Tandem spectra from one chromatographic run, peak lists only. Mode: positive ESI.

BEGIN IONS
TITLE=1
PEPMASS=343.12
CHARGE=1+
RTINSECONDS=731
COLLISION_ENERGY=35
324.90 100
288.76 5
162.82 3
325.87 3
180.79 2
END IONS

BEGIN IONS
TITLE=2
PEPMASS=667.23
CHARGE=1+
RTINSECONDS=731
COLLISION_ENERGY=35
486.61 100
648.93 95
325.03 84
481.16 30
504.91 22
342.98 18
270.81 13
406.06 10
288.94 9
385.24 8
324.15 7
353.89 5
594.62 5
622.81 5
565.15 4
320.76 4
252.84 4
568.85 3
END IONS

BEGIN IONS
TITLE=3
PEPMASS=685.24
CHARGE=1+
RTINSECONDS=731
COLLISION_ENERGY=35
324.99 100
666.48 64
486.72 54
499.09 29
611.88 19
504.32 19
487.77 17
621.13 16
435.65 12
648.67 12
356.54 9
469.61 9
565.20 8
667.44 7
446.47 7
344.05 7
505.43 6
END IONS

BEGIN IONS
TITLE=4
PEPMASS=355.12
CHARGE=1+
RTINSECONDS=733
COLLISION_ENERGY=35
192.91 100
174.78 60
156.82 50
318.84 13
300.91 11
129.00 4
336.87 3
126.94 3
258.76 3
END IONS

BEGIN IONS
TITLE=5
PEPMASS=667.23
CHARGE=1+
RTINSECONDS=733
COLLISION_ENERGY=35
495.98 100
324.88 55
481.07 46
648.70 37
486.73 35
391.06 29
505.05 25
589.23 14
355.02 11
587.17 11
406.23 9
342.89 9
618.99 8
303.56 7
563.45 7
397.01 6
480.36 6
425.50 6
END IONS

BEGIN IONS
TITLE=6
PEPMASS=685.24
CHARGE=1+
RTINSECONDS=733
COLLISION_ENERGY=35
666.53 100
487.86 50
649.03 38
325.04 31
356.87 29
341.19 24
649.81 21
289.04 19
430.01 17
386.04 15
486.90 14
342.82 11
363.31 10
375.47 10
668.41 9
385.02 9
283.00 7
378.54 7
END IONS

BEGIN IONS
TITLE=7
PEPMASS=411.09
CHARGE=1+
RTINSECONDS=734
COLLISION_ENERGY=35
230.99 100
218.99 87
351.27 23
291.12 7
352.34 6
248.75 4
271.13 3
END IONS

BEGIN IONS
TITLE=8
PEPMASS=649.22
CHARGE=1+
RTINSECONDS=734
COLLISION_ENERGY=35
324.99 100
486.65 71
288.83 12
271.01 7
450.57 6
455.92 5
613.19 5
455.13 4
630.83 3
487.39 3
513.10 3
595.11 3
649.56 3
529.09 2
559.11 2
END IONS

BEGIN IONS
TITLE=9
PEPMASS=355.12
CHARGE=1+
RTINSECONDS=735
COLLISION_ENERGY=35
193.03 100
174.75 55
156.95 46
318.95 19
192.42 15
301.07 14
156.32 6
126.93 5
128.97 5
258.85 4
336.90 4
234.94 4
276.81 2
300.43 2
139.01 2
END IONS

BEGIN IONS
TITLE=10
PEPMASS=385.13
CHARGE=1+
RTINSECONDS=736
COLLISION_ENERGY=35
192.80 100
156.79 86
174.88 71
288.91 63
348.96 28
126.95 13
330.96 13
366.89 13
128.97 7
288.30 6
138.92 6
271.01 5
173.84 3
313.07 3
324.84 3
294.88 3
234.88 3
222.89 2
END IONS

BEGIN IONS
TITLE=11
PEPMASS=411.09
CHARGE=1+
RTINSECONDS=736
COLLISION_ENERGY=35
230.94 100
219.04 100
249.04 26
351.09 14
291.14 14
187.26 12
261.89 7
393.22 6
214.42 5
281.10 5
217.09 5
133.03 4
158.95 4
218.14 2
END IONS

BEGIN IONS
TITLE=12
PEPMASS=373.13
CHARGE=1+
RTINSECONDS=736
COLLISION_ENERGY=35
355.54 100
319.99 50
289.98 46
356.22 43
289.27 38
282.49 29
174.99 28
317.21 24
193.01 17
175.74 17
194.12 15
181.16 15
158.09 13
187.96 13
337.24 13
257.08 11
165.89 10
178.18 8
END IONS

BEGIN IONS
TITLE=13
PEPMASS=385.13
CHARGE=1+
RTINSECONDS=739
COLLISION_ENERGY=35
192.82 100
156.80 84
174.81 76
288.80 60
348.95 28
366.96 14
126.93 13
331.06 12
128.95 8
271.02 7
138.96 7
288.17 6
312.97 3
234.86 2
END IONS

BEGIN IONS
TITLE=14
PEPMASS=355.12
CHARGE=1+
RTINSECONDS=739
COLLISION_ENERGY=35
192.92 100
174.84 58
156.82 49
318.88 21
301.00 16
336.94 6
138.88 4
126.87 4
128.87 4
288.94 3
259.05 3
END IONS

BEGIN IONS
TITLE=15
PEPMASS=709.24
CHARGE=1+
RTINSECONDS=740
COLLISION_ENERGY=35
546.09 100
528.22 67
337.01 46
351.93 39
529.13 38
354.99 36
690.20 36
691.20 31
709.62 31
287.27 30
354.14 30
546.90 23
545.46 20
438.28 17
288.99 17
480.84 14
367.12 13
611.35 12
END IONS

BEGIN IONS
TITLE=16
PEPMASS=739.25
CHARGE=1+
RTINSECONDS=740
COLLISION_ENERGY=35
576.31 100
546.20 25
456.32 19
577.02 17
575.03 17
487.05 14
618.50 14
354.20 13
385.01 12
558.00 11
407.99 10
379.24 9
546.93 8
545.39 6
562.11 6
678.40 5
544.17 5
720.82 5
END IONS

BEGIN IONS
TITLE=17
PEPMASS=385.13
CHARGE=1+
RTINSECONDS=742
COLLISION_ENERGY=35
192.91 100
156.90 71
174.87 62
288.95 49
348.96 24
366.95 15
330.92 11
288.32 10
126.92 10
138.97 5
271.05 5
128.87 4
110.75 3
294.92 3
234.87 2
END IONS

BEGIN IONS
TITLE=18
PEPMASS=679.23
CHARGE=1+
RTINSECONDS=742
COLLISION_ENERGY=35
324.85 100
516.63 62
289.29 32
354.95 28
543.09 18
217.18 16
318.97 15
241.12 14
354.07 14
634.67 13
550.08 13
616.57 13
371.42 7
451.02 7
253.01 7
266.15 6
517.29 6
303.47 3
END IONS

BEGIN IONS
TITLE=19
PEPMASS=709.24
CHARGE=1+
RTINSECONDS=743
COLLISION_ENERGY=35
546.30 100
547.08 59
366.31 47
690.29 39
537.98 31
545.09 31
700.39 21
690.89 17
367.09 16
336.82 12
319.08 12
709.42 10
543.24 9
663.46 7
618.08 7
499.02 6
END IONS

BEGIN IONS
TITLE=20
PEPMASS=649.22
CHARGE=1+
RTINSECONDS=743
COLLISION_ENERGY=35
324.89 100
288.80 20
271.07 10
253.01 9
486.75 4
258.50 4
240.85 3
420.50 3
414.94 3
223.05 3
433.14 3
224.84 3
367.21 2
450.74 2
END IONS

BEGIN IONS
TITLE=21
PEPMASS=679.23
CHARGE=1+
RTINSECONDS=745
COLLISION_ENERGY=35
325.00 100
516.92 57
543.24 47
354.66 38
318.96 26
516.07 25
289.18 24
288.50 21
486.83 14
337.02 14
385.14 12
390.36 11
322.87 11
272.98 9
258.95 7
661.26 6
240.32 5
660.45 5
END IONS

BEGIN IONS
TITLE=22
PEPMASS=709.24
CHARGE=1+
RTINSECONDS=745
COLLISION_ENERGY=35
546.24 100
547.23 97
288.99 60
529.00 38
611.19 35
366.90 26
365.11 22
544.36 12
318.94 12
672.49 9
528.02 8
385.09 6
END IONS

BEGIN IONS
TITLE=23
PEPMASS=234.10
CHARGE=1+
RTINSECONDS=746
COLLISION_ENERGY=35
216.96 100
216.23 55
188.94 38
177.06 31
END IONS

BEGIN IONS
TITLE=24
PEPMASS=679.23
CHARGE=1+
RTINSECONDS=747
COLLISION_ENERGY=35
354.90 100
325.03 86
288.89 52
543.28 40
516.77 34
259.22 30
486.63 25
318.55 20
253.17 18
336.94 16
270.98 13
660.67 12
370.83 12
319.18 10
218.91 9
301.40 8
481.14 7
589.73 5
END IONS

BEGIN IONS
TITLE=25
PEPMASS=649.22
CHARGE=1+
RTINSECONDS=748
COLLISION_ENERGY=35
289.94 100
490.63 94
383.28 92
324.91 48
489.23 39
326.06 35
260.09 34
217.15 29
288.45 29
343.27 22
301.30 19
307.03 15
END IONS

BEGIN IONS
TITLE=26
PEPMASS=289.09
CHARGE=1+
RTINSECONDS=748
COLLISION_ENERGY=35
271.04 100
253.08 48
126.94 36
144.88 18
211.04 15
243.18 14
198.97 14
180.96 11
229.01 10
193.00 9
207.02 9
222.94 9
259.05 8
162.90 7
153.01 7
225.08 7
174.97 6
235.02 6
END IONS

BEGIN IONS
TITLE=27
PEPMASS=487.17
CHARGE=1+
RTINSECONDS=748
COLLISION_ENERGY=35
324.95 100
270.94 38
469.35 25
289.30 23
415.57 17
205.16 13
223.08 12
163.01 8
335.40 7
252.76 5
241.05 5
307.07 5
END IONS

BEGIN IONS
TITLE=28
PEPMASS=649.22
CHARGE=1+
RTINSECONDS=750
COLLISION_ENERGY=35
324.95 100
325.77 99
489.20 98
221.07 33
260.22 31
344.12 31
327.41 30
621.45 18
END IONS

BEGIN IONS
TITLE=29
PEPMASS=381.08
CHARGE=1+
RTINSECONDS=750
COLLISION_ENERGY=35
218.93 100
363.11 19
201.00 10
291.22 7
308.26 7
321.07 4
END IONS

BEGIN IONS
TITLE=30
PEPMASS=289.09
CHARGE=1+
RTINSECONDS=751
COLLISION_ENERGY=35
271.01 100
253.01 45
126.94 30
163.01 15
243.05 14
210.95 12
144.88 11
164.85 11
192.87 10
222.96 9
229.10 9
224.99 8
186.98 8
241.02 7
108.88 7
199.03 7
110.83 5
96.94 5
END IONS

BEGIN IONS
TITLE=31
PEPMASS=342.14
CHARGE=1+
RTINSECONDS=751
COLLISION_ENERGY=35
324.95 100
288.79 40
271.02 17
180.02 6
252.94 4
162.84 3
306.79 3
144.89 3
258.41 2
END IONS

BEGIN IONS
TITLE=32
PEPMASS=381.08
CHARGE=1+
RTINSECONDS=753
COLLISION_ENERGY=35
219.03 100
201.00 23
290.85 5
231.14 4
157.06 3
END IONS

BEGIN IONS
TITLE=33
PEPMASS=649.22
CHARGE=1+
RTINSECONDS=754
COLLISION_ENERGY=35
391.78 100
621.44 96
500.03 63
326.06 46
632.37 44
324.85 28
END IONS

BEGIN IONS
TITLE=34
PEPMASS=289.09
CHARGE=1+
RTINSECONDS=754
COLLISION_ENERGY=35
271.10 100
252.97 38
126.86 30
144.92 14
243.01 11
211.03 10
194.90 10
199.05 9
162.92 7
261.04 7
225.08 6
204.94 6
96.91 6
165.05 6
223.03 6
153.03 5
151.06 5
216.87 5
END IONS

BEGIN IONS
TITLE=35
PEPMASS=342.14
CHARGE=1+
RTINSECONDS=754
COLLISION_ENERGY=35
324.97 100
288.84 31
270.93 5
252.85 4
258.82 3
162.77 3
180.03 3
144.97 3
216.82 2
END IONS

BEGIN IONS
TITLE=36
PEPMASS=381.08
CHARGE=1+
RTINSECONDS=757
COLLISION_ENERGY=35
218.95 100
200.91 20
291.07 12
363.03 10
343.87 10
277.16 3
END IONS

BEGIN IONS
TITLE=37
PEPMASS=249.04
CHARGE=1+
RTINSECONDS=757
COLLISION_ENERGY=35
230.98 100
230.22 70
173.03 37
232.17 30
182.10 22
114.94 16
109.04 13
116.93 13
213.12 11
119.22 8
100.99 8
214.23 8
202.28 8
105.93 8
193.35 7
188.85 6
144.05 5
133.72 5
END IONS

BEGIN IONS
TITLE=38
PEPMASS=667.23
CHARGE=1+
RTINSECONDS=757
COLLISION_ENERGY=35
487.04 100
324.85 78
326.00 63
481.02 44
533.77 44
649.68 29
288.50 25
426.71 21
517.70 16
647.95 11
648.73 9
248.13 9
224.01 9
487.89 8
321.97 7
END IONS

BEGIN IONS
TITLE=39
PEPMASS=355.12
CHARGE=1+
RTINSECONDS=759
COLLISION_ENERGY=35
192.91 100
266.77 94
174.74 79
156.94 59
318.85 49
337.03 43
313.02 42
300.99 33
265.02 28
274.23 23
268.26 20
258.79 18
199.10 18
330.66 14
185.20 14
327.48 13
163.00 12
256.12 12
END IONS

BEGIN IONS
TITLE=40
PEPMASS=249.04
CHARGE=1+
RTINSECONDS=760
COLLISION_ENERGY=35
231.01 100
172.99 78
143.96 70
114.93 65
230.06 42
214.15 36
202.19 21
213.20 20
133.17 15
154.93 13
133.92 8
153.18 8
167.24 8
190.74 7
158.82 5
193.12 4
END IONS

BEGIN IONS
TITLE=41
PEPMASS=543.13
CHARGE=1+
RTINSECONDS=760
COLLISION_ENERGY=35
381.14 100
363.06 12
453.21 3
END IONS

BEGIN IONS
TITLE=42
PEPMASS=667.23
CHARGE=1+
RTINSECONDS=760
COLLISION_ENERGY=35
324.79 100
415.10 86
400.24 63
325.87 58
288.87 54
487.68 53
496.24 47
253.03 47
474.97 43
648.60 41
271.12 30
349.08 29
486.67 27
456.89 20
258.59 13
235.26 12
366.84 11
241.16 8
END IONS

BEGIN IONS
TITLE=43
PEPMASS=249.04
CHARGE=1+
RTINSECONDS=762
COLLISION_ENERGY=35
231.01 100
172.89 99
144.12 45
186.00 41
232.13 36
183.00 27
213.00 27
202.86 19
105.90 16
230.15 16
128.01 15
109.01 15
114.85 14
194.15 14
130.07 11
165.13 11
204.86 10
100.95 7
END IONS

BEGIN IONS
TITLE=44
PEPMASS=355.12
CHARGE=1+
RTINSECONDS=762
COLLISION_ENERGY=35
318.88 100
192.92 65
174.76 60
157.01 55
300.99 38
162.96 31
266.90 28
288.54 26
265.19 24
337.15 22
127.01 22
289.28 19
282.75 15
336.53 14
327.72 13
226.07 12
145.00 12
331.06 10
END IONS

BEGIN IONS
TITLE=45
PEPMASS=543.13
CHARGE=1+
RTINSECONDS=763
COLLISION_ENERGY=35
381.03 100
363.12 14
453.25 4
525.09 2
END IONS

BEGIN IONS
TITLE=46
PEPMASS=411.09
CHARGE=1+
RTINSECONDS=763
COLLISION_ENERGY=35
249.03 100
231.02 19
305.10 19
352.27 13
393.01 12
320.96 12
306.21 11
247.81 8
230.38 8
200.90 4
288.89 4
218.38 4
330.22 3
219.00 3
203.82 3
345.00 3
254.16 3
326.04 3
END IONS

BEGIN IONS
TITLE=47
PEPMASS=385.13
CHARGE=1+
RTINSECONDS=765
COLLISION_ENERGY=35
192.88 100
156.94 84
174.94 70
288.82 60
348.97 32
366.96 30
294.92 15
126.99 12
330.92 12
277.02 11
174.30 10
138.90 7
128.89 6
304.15 5
271.05 5
324.94 5
234.82 3
110.88 2
END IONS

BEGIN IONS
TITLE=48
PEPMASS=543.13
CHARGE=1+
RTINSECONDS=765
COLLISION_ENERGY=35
381.12 100
363.03 20
END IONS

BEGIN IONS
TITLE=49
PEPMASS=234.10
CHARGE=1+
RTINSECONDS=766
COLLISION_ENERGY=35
113.93 100
215.99 73
95.88 35
180.00 29
167.85 21
198.01 20
187.98 17
156.97 14
143.87 13
142.86 13
170.04 10
173.95 9
125.97 8
111.58 7
137.94 7
175.14 7
96.72 6
211.57 6
END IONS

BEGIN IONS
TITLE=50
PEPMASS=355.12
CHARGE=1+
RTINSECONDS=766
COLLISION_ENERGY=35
192.95 100
174.83 48
156.92 36
336.97 35
318.92 31
331.20 25
266.90 24
288.75 20
300.92 19
126.95 19
259.00 17
257.22 11
162.82 10
129.00 10
274.16 9
325.02 9
314.28 7
111.06 7
END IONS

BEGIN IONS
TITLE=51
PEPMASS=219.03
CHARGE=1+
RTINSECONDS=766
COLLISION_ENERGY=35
201.08 100
183.06 77
202.11 38
184.05 37
182.09 32
200.04 30
173.02 24
165.07 19
130.04 14
123.11 13
203.17 13
126.91 12
133.84 12
85.74 12
115.92 11
80.74 10
175.15 9
82.98 7
END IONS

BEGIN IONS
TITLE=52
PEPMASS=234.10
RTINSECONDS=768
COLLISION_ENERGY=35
113.90 100
216.02 83
95.86 33
198.04 32
167.91 24
156.89 20
174.01 15
138.05 13
125.96 11
155.93 10
96.84 9
143.82 8
180.03 8
199.04 6
188.08 6
138.95 6
185.88 6
206.11 5
END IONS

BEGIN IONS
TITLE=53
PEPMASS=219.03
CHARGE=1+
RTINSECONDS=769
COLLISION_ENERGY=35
201.00 100
202.07 31
183.08 21
200.09 19
173.06 12
184.00 11
189.09 10
159.03 10
126.88 9
156.01 8
172.07 7
182.01 7
177.00 6
133.42 6
81.78 6
129.83 5
115.83 5
175.21 5
END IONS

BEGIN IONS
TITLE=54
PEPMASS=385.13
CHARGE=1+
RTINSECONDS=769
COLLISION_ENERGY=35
192.94 100
156.92 79
174.87 72
288.81 65
366.99 61
348.90 45
294.89 40
324.96 22
276.91 20
330.86 13
126.99 12
128.99 7
366.38 7
138.95 7
258.93 5
270.97 5
204.03 4
336.97 3
END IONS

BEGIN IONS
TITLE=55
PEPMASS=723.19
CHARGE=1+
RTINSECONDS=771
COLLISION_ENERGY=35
381.13 100
348.18 75
367.40 66
575.35 63
705.16 54
379.77 25
381.83 25
591.57 21
END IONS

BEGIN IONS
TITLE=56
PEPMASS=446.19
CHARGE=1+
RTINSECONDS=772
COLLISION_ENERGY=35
283.83 100
324.94 83
265.91 53
289.00 32
162.76 19
144.83 12
342.97 10
428.22 9
276.76 9
306.86 6
288.33 5
258.83 5
356.42 5
270.86 4
210.99 3
170.06 3
159.09 3
321.77 2
END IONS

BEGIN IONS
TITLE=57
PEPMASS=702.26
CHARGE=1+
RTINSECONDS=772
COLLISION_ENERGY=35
539.34 100
509.42 64
378.14 41
377.20 40
540.29 40
525.15 28
541.54 19
236.12 13
510.39 7
END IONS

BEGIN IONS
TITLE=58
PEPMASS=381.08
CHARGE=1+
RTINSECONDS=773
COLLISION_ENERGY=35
200.91 100
219.01 52
219.94 49
201.89 49
270.13 10
214.54 6
283.97 6
363.89 3
186.37 3
160.17 3
END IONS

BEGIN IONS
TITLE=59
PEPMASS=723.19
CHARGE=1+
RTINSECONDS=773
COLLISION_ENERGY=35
561.46 100
635.41 29
366.76 25
389.00 23
722.85 18
441.04 15
543.72 13
559.90 13
381.09 13
661.49 10
373.12 9
END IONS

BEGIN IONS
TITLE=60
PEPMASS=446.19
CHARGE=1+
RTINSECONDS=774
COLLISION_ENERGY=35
283.90 100
325.05 60
265.88 47
428.36 24
126.80 15
162.74 10
289.38 8
306.83 6
416.27 5
288.72 5
343.21 5
429.47 2
END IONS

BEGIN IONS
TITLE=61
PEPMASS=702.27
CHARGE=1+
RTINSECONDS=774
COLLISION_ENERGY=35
539.37 100
540.25 90
348.36 38
509.18 32
377.26 27
450.28 23
378.27 20
541.36 19
510.30 17
421.09 16
402.31 15
313.10 14
683.98 11
599.36 9
683.28 9
526.15 9
666.50 7
504.07 7
END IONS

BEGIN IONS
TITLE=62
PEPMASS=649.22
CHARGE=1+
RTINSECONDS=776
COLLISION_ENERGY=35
324.93 100
486.69 39
288.73 37
241.11 12
271.20 11
258.96 8
487.41 7
480.09 6
184.13 5
395.77 4
630.59 4
278.95 3
223.14 3
207.11 2
485.18 2
END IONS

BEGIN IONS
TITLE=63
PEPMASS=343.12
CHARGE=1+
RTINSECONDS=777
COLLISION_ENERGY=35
325.97 100
324.88 73
162.93 33
289.84 33
164.04 15
288.86 11
227.85 11
144.97 10
230.75 9
283.27 7
254.06 7
308.23 7
180.17 5
259.86 4
END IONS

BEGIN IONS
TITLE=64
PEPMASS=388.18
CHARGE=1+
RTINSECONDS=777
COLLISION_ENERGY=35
324.80 100
288.98 86
162.88 42
126.94 37
144.93 32
226.10 26
258.92 19
270.93 18
207.93 17
246.72 15
276.68 14
306.96 11
342.69 7
211.04 6
134.86 5
300.28 4
234.35 3
321.94 2
END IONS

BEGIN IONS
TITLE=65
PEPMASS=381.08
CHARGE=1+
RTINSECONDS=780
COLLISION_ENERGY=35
218.91 100
200.89 99
END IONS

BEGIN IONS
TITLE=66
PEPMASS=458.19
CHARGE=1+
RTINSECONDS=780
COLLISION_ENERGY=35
423.37 100
END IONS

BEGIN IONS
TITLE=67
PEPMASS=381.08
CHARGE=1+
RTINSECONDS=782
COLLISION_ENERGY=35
218.99 100
200.89 71
END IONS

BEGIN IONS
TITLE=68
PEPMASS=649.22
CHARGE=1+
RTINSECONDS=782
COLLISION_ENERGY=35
324.99 100
486.77 36
288.81 16
487.44 7
271.07 5
631.50 5
258.96 4
612.39 4
222.99 4
192.91 4
296.28 3
590.31 3
235.20 2
END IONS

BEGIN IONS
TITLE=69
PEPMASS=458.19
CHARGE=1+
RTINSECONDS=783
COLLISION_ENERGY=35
277.57 100
353.31 41
295.11 40
440.02 38
325.05 26
END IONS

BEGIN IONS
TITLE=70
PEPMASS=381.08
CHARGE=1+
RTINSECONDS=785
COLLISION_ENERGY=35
200.92 100
218.97 86
END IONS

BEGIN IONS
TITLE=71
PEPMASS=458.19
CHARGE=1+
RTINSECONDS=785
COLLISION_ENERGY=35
296.03 100
END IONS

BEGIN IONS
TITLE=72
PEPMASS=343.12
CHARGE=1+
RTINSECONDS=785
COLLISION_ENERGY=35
324.78 100
326.04 70
163.41 50
272.15 45
308.02 39
290.03 34
259.88 29
162.64 22
248.23 19
END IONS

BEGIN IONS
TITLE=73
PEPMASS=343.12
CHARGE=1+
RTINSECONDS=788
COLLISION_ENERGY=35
326.06 100
325.15 56
174.87 37
289.84 35
127.81 29
288.54 25
315.00 17
163.08 15
308.14 14
259.67 11
181.13 9
END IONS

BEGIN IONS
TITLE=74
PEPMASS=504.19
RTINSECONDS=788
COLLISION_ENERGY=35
324.98 100
161.89 90
288.97 21
335.50 16
486.83 14
271.17 8
296.32 4
144.01 4
485.33 3
254.42 3
336.72 3
247.14 3
253.17 3
292.54 2
END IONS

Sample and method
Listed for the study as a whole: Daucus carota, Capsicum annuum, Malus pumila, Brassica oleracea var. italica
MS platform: LTQ-FT (Thermo Fisher Scientific)
Sample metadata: isolate: KDRI2022_SE62_KP003; tissue: root; organism: Daucus carota
Dataset: LC-MS analysis of 15 vegetables and fruits
